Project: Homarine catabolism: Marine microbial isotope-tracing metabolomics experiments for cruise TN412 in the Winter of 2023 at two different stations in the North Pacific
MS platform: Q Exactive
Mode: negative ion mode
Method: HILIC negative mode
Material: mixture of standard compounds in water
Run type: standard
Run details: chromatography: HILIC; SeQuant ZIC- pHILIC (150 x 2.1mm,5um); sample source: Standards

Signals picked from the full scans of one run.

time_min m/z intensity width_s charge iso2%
18.12 61.017 4.6e5 5 - -
18.18 132.983 5.8e5 38 - -
18.21 61.987 1.0e6 7 - -
18.27 61.017 7.1e5 7 - -
18.27 105.045 5.8e5 13 - -
18.27 116.927 5.5e5 17 - -
18.29 101.023 6.9e5 28 1 5
18.32 122.035 6.5e5 21 1 -
18.32 120.056 6.3e5 39 - -
18.32 82.029 6.3e5 32 - -
18.32 82.040 6.1e5 17 - -
18.32 90.009 5.4e5 19 - -
18.52 92.024 7.4e5 30 - -
18.52 116.927 6.2e5 10 - -
18.52 122.035 5.8e5 21 1 -
18.63 61.017 5.7e5 5 - -
18.64 105.045 6.6e5 40 - -
18.66 61.987 1.0e6 14 - -
18.72 132.983 5.6e5 7 - -
18.80 91.029 9.7e5 6 - -
18.89 61.987 9.3e5 16 - -
18.89 61.017 7.1e5 5 - -
18.94 116.927 6.2e5 44 - -
18.97 91.029 1.0e6 29 - -
19.02 158.924 4.7e5 12 - -
19.03 238.891 1.5e6 12 - -
19.03 118.941 5.9e5 13 - -
19.17 61.987 8.7e5 15 - -
19.19 101.023 7.2e5 22 - -
19.24 94.979 7.1e5 82 - -
19.28 132.983 5.8e5 37 - -
19.35 101.023 6.4e5 21 - -
19.41 91.029 1.1e6 12 - -
19.41 61.987 8.5e5 14 - -
19.41 122.035 4.6e5 22 - -
19.55 91.029 9.0e5 7 - -
19.61 101.023 7.1e5 23 - -
19.64 61.987 9.4e5 5 - -
19.73 80.964 4.7e5 63 - -
19.75 61.017 4.9e5 6 - -
19.77 116.927 4.6e5 107 - -
19.78 61.017 5.2e5 5 - -
19.84 61.987 9.8e5 12 - -
19.89 91.029 1.1e6 59 - -
19.89 132.056 9.3e5 52 - -
19.89 136.051 6.2e5 33 - -
19.89 122.035 6.2e5 31 - -
19.89 82.029 5.6e5 41 - -
19.89 105.045 5.3e5 21 - -
19.89 120.056 5.1e5 22 - -
19.89 130.040 4.7e5 55 - -
20.00 132.983 5.9e5 52 - -
20.03 61.987 8.5e5 5 - -
20.12 61.987 8.6e5 7 - -
20.14 101.023 5.8e5 6 1 -
20.19 132.056 7.3e5 10 - -
20.25 61.987 7.8e5 5 - -
20.48 61.987 8.7e5 15 - -
20.48 61.017 5.1e5 5 - -
20.56 94.979 6.1e5 81 - -
20.68 91.029 1.4e6 64 - -
20.68 132.056 1.0e6 85 - -
20.68 92.024 7.4e5 102 - -
20.68 136.051 6.5e5 95 - -
20.68 122.035 6.3e5 11 - -
20.68 105.045 5.8e5 47 - -
20.68 82.029 5.2e5 20 - -
20.70 61.987 8.0e5 6 - -
20.70 134.035 6.3e5 51 - -
20.79 61.987 8.0e5 7 - -
20.81 120.056 5.8e5 104 - -
20.82 92.024 8.3e5 60 - -
20.82 82.029 5.1e5 14 - -
20.84 107.024 4.7e5 17 - -
20.85 61.017 5.8e5 5 - -
20.95 61.987 7.5e5 7 - -
20.98 132.983 5.6e5 57 - -
20.99 82.029 5.1e5 8 - -
21.06 61.017 6.4e5 6 - -
21.07 135.944 5.2e5 32 - -
21.13 61.987 7.9e5 7 - -
21.16 68.013 1.1e6 63 - -
21.16 82.029 6.2e5 7 - -
21.16 66.008 6.2e5 16 - -
21.16 81.045 4.7e5 45 - -
21.18 61.987 8.1e5 9 - -
21.31 82.029 6.0e5 18 - -
21.35 61.987 7.5e5 4 - -
21.46 61.987 7.9e5 7 - -
21.51 61.987 7.7e5 4 - -
21.57 61.987 7.8e5 5 - -
21.65 122.035 6.0e5 33 1 -
21.65 132.983 5.4e5 13 - -
21.65 101.023 4.8e5 12 1 -
21.65 105.045 4.8e5 63 - -
21.65 81.045 4.7e5 48 - -
21.76 101.023 5.6e5 85 - -
21.79 61.987 8.5e5 14 - -
21.82 136.051 6.5e5 13 1 -
21.83 82.029 6.6e5 21 1 -
21.83 122.035 6.1e5 12 - -
21.83 120.056 5.0e5 25 - -
21.91 136.051 5.6e5 6 - -
21.91 122.035 5.4e5 7 - -
21.93 61.987 7.9e5 13 - -
21.93 94.979 5.3e5 9 - -
21.93 132.983 4.9e5 9 - -
22.07 82.029 5.8e5 15 1 -
22.10 94.979 5.6e5 5 - -
22.18 122.035 6.2e5 23 - -
22.18 81.045 4.6e5 20 - -
22.19 132.056 9.2e5 100 1 -
22.24 61.987 8.1e5 15 - -
22.36 82.029 5.7e5 34 - -
22.42 94.979 5.3e5 25 - -
22.42 76.987 4.6e5 6 - -
22.44 120.056 4.9e5 27 - -
22.46 105.045 5.1e5 36 - -
22.55 122.035 5.6e5 14 - -
22.58 61.987 7.9e5 8 - -
22.58 94.979 5.9e5 9 - -
22.75 94.979 5.4e5 7 - -
22.86 94.979 5.2e5 15 - -
22.87 95.024 5.4e5 17 - -
22.87 120.056 5.2e5 70 - -
22.92 61.987 7.1e5 9 - -
22.94 92.024 8.9e5 47 - -
22.94 122.035 8.7e5 21 - -
22.94 107.024 5.3e5 59 - -
22.94 105.045 5.1e5 19 - -
22.98 136.051 8.5e5 64 - -
23.00 82.029 7.4e5 14 - -
23.00 81.045 5.3e5 47 - -
23.00 86.024 4.7e5 82 - -
23.11 61.016 4.8e5 7 - -
23.13 122.035 9.0e5 15 - -
23.13 98.024 5.1e5 27 - -
23.14 82.029 7.1e5 11 - -
23.24 74.993 3.3e6 690 - -
23.25 132.983 7.5e5 64 - -
23.27 76.987 8.1e5 6 - -
23.28 107.024 6.0e5 23 - -
23.28 98.024 5.7e5 6 - -
23.33 76.990 5.3e5 356 - -
23.36 76.987 9.0e5 4 - -
23.39 82.029 7.7e5 10 - -
23.39 132.056 7.1e5 13 - -
23.39 105.045 6.1e5 41 - -
23.48 122.035 1.3e6 19 - -
23.48 92.024 1.1e6 34 - -
23.48 97.040 5.7e5 37 - -
23.48 81.045 5.0e5 6 1 -
23.56 132.056 7.5e5 6 - -
23.58 107.024 9.3e5 16 - -
23.58 90.009 6.1e5 57 - -
23.64 107.024 8.6e5 4 - -
23.67 101.023 7.2e5 42 - -
23.67 105.045 6.4e5 22 - -
23.67 121.040 6.0e5 36 - -
23.67 80.964 5.2e5 48 - -
23.68 132.056 8.1e5 6 - -
23.68 93.008 8.0e5 46 - -
23.68 119.024 4.9e5 29 - -
23.71 73.016 7.4e5 21 - -
23.75 132.983 6.3e5 35 - -
23.75 94.979 4.7e5 21 - -
23.78 107.024 1.1e6 12 - -
23.78 66.008 1.0e6 37 - -
23.78 65.997 9.9e5 23 - -
23.78 111.019 8.2e5 30 - -
23.78 96.008 6.8e5 19 - -
23.78 121.040 6.5e5 14 - -
23.79 74.023 7.1e5 17 - -
23.79 132.056 6.9e5 11 - -
23.79 75.008 5.6e5 33 - -
23.97 76.987 3.0e6 13 - -
23.97 73.016 1.7e6 15 - -
23.97 66.008 1.5e6 12 - -
23.97 125.035 1.2e6 28 - -
23.97 97.040 8.4e5 22 - -
23.97 94.029 4.9e5 30 - -
24.06 85.003 4.9e5 26 - -
24.07 101.023 8.1e5 23 - -
24.07 114.018 5.7e5 23 1 -
24.07 148.961 5.2e5 353 - -
24.10 121.040 8.1e5 12 - -
24.12 96.008 9.8e5 8 - -
24.12 111.019 9.7e5 16 - -
24.12 97.040 8.9e5 7 - -
24.12 75.008 8.5e5 17 - -
24.12 82.040 5.1e5 11 - -
24.13 90.970 2.5e6 322 - -
24.13 137.035 7.5e5 35 - -
24.18 76.987 3.3e6 7 - -
24.20 66.008 1.4e6 9 - -
24.20 97.040 9.5e5 21 - -
24.20 124.051 7.1e5 52 1 -
24.20 118.040 6.0e5 52 - -
24.20 138.030 5.0e5 41 - -
24.21 121.040 8.1e5 7 - -
